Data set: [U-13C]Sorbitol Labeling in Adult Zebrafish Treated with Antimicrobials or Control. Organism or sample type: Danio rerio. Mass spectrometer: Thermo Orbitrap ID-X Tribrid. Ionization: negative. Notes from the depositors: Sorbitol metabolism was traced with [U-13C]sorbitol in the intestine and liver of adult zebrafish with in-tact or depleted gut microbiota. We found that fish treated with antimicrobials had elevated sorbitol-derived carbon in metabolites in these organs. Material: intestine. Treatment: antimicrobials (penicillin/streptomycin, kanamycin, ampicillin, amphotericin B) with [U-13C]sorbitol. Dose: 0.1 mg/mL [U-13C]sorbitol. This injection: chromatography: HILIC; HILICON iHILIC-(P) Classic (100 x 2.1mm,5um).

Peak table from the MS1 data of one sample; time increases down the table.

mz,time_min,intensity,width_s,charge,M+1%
412.180,1.49,4.1e4,3,-,-
162.023,1.49,3.9e4,4,-,-
201.113,1.49,3.9e4,3,-,-
493.243,1.49,3.9e4,3,-,-
420.206,1.49,3.9e4,3,-,-
129.092,1.49,3.8e4,2,-,-
227.129,1.49,3.6e4,9,-,-
416.211,1.49,3.1e4,8,-,-
74.007,1.49,3.1e4,2,-,-
435.252,1.49,3.1e4,2,-,-
366.195,1.49,2.4e4,4,-,-
130.087,1.49,2.4e4,4,-,-
185.118,1.49,2.3e4,3,-,-
290.106,1.50,1.1e5,3,-,-
171.102,1.50,1.0e5,3,-,-
532.333,1.50,9.9e4,4,-,-
494.326,1.50,9.8e4,4,-,-
360.149,1.50,9.5e4,4,-,-
173.118,1.50,7.9e4,2,-,-
581.365,1.50,7.1e4,4,-,-
334.133,1.50,6.7e4,2,-,-
133.077,1.50,6.5e4,3,-,-
578.346,1.50,6.2e4,4,-,-
447.311,1.50,5.7e4,3,-,-
133.076,1.50,5.6e4,3,-,-
438.299,1.50,5.1e4,2,-,-
515.269,1.50,4.6e4,4,-,-
543.300,1.50,4.1e4,4,-,-
404.174,1.50,3.7e4,3,-,-
487.274,1.50,3.6e4,2,-,-
568.362,1.50,3.1e4,4,-,-
410.239,1.50,3.1e4,3,-,-
306.138,1.50,3.0e4,4,-,-
428.211,1.50,2.7e4,3,-,-
145.087,1.50,2.6e4,3,-,-
456.206,1.50,2.5e4,4,-,-
79.957,1.50,2.4e4,3,-,-
332.154,1.50,2.4e4,2,-,-
433.236,1.50,2.3e4,3,-,-
79.956,1.50,2.2e4,4,-,-
202.079,1.50,2.2e4,33,-,-
447.260,1.50,2.1e4,3,-,-
438.195,1.50,2.1e4,7,-,-
101.061,1.50,2.1e4,5,-,-
406.190,1.50,1.9e4,5,-,-
506.325,1.50,1.4e5,4,1,33
580.362,1.50,1.0e5,4,-,-
465.321,1.50,9.4e4,4,1,36
397.187,1.50,9.3e4,4,1,26
462.299,1.50,9.3e4,4,1,31
409.236,1.50,6.6e4,4,-,-
350.164,1.50,5.4e4,4,-,-
157.087,1.50,5.3e4,2,-,-
508.341,1.50,4.8e4,4,-,-
132.951,1.50,4.5e4,3,-,-
242.049,1.50,4.2e4,4,-,-
316.122,1.50,3.3e4,3,-,-
531.691,1.50,3.0e4,4,-,-
530.913,1.50,2.6e4,3,-,-
408.206,1.50,2.3e4,4,-,-
380.175,1.50,2.0e4,4,-,-
552.328,1.50,2.0e4,4,-,-
448.201,1.50,1.9e4,4,-,-
504.310,1.51,5.4e4,3,-,-
378.159,1.51,4.2e4,4,-,-
143.071,1.51,3.8e4,4,-,-
512.268,1.51,3.4e4,4,-,-
177.092,1.51,1.9e4,4,-,-
531.818,1.51,1.9e4,2,-,-
552.333,1.51,1.9e4,4,-,-
199.170,1.51,1.3e4,2,-,-
266.588,1.52,8.4e4,2,2,33
328.122,1.52,7.0e4,4,1,20
262.075,1.52,6.5e4,3,-,-
264.091,1.52,4.8e4,4,-,-
228.033,1.52,3.1e4,5,-,-
259.064,1.52,2.6e4,3,-,-
467.298,1.52,3.3e4,4,-,-
864.575,1.52,2.5e4,3,-,-
816.575,1.52,1.6e4,2,-,-
209.055,1.52,1.2e4,3,-,-
396.087,1.53,5.4e4,5,-,-
131.071,1.54,1.7e4,2,-,-
155.071,1.54,7.8e3,3,-,-
251.013,1.54,5.7e3,2,-,-
305.248,1.55,9.2e3,4,-,-
390.228,1.55,5.4e3,3,-,-
234.080,1.56,6.0e4,7,1,9
125.900,1.56,6.8e3,7,-,-
435.252,1.56,6.6e3,1,-,-
123.902,1.57,1.9e4,10,-,-
96.970,1.57,1.1e4,6,-,-
173.424,1.57,8.5e3,9,-,-
190.054,1.57,8.1e3,6,-,-
188.101,1.57,7.1e3,7,-,-
132.868,1.57,6.5e3,8,-,-
128.010,1.57,6.3e3,4,-,-
281.240,1.57,5.2e3,3,-,-
124.040,1.57,5.1e3,11,-,-
130.059,1.57,4.2e3,4,-,-
156.998,1.57,3.9e3,3,-,-
174.956,1.57,2.7e4,8,-,-
329.153,1.57,6.9e3,3,-,-
280.086,1.57,5.2e3,7,-,-
309.030,1.57,4.1e3,6,-,-
217.003,1.58,8.5e4,10,-,-
201.025,1.58,2.3e4,10,-,-
180.030,1.58,1.9e4,12,-,-
112.999,1.58,9.8e3,7,-,-
125.899,1.58,7.0e3,4,-,-
172.098,1.58,6.5e3,9,-,-
161.045,1.58,6.3e3,5,-,-
335.098,1.58,6.1e3,7,-,-
143.021,1.58,4.8e3,3,-,-
201.077,1.58,4.8e3,2,-,-
221.068,1.58,4.3e3,2,-,-
155.002,1.59,1.4e5,6,1,2
156.991,1.59,2.1e4,26,-,-
169.098,1.59,1.0e4,7,-,-
187.097,1.60,8.9e4,16,-,-
203.092,1.60,6.6e3,6,-,-
199.061,1.60,5.9e3,9,-,-
415.306,1.60,4.8e3,5,-,-
68.996,1.60,1.3e4,6,-,-
173.045,1.60,4.0e3,4,-,-
98.025,1.61,4.7e3,7,-,-
213.015,1.61,4.3e3,9,-,-
283.243,1.61,4.2e3,6,-,-
105.019,1.61,3.9e3,9,-,-
142.051,1.62,8.0e3,7,-,-
532.284,1.63,9.2e3,4,-,-
147.030,1.65,8.0e3,6,-,-
89.024,1.66,1.1e5,6,1,4
112.052,1.66,1.0e4,3,-,-
88.040,1.66,9.5e3,35,-,-
185.154,1.66,4.9e3,5,-,-
147.066,1.67,4.3e3,9,-,-
138.019,1.67,3.9e3,13,-,-
113.024,1.68,3.8e3,6,-,-
103.040,1.69,2.5e4,19,-,-
141.019,1.70,1.4e4,12,-,-
129.056,1.71,7.4e4,19,1,2
112.987,1.71,4.5e3,8,-,-
182.046,1.72,2.6e4,17,-,-
89.025,1.76,7.5e4,4,-,-
137.024,1.77,4.2e3,18,-,-
193.108,1.78,6.0e3,8,-,-
331.264,1.87,5.4e3,12,-,-
180.033,1.88,5.2e3,6,-,-
890.591,1.89,4.1e3,3,-,-
158.939,1.89,4.0e3,9,-,-
177.092,1.89,3.9e3,4,-,-
817.579,1.90,7.5e3,12,-,-
134.894,1.90,6.8e3,27,-,-
568.362,1.90,5.8e3,5,-,-
415.306,1.90,5.2e3,6,-,-
258.000,1.90,4.6e3,7,-,-
185.154,1.90,3.9e3,8,-,-
554.346,1.91,1.1e5,10,-,-
582.378,1.91,2.7e4,4,1,25
580.362,1.91,1.9e4,6,-,-
865.579,1.91,1.2e4,9,1,43
413.291,1.91,7.7e3,9,-,-
390.229,1.91,7.6e3,8,1,36
191.108,1.91,6.2e3,5,-,-
842.591,1.91,6.2e3,5,-,-
761.582,1.91,4.3e3,3,-,-
163.076,1.91,4.1e3,5,-,-
396.087,1.92,4.5e4,5,1,16
356.171,1.92,3.8e4,9,1,20
465.320,1.92,1.1e4,3,-,-
378.232,1.92,4.0e3,4,-,-
816.576,1.92,1.5e4,10,-,-
578.346,1.92,1.1e4,5,1,31
219.175,1.92,3.8e3,5,-,-
555.350,1.93,3.4e4,7,-,-
517.300,1.93,1.1e4,12,-,-
838.560,1.93,7.0e3,8,1,80
369.068,1.93,5.5e3,6,-,-
463.303,1.93,5.0e3,4,-,-
532.312,1.94,4.0e4,4,-,-
308.027,1.94,2.0e4,6,-,-
411.098,1.94,1.1e4,6,-,-
145.087,1.94,9.8e3,16,-,-
233.154,1.94,9.3e3,8,-,-
363.210,1.94,7.9e3,5,-,-
408.206,1.94,6.9e3,16,-,-
788.522,1.94,6.7e3,3,-,-
400.180,1.94,6.4e3,3,-,-
135.045,1.94,5.7e3,6,-,-
391.021,1.94,4.9e3,5,-,-
183.102,1.94,4.2e3,6,-,-
94.981,1.95,4.2e4,14,-,-
465.320,1.95,1.1e4,10,-,-
504.310,1.95,1.1e4,4,-,-
410.239,1.95,1.0e4,13,-,-
194.045,1.95,9.6e3,7,-,-
435.252,1.95,8.3e3,15,-,-
883.534,1.95,6.8e3,2,-,-
355.188,1.95,5.5e3,4,-,-
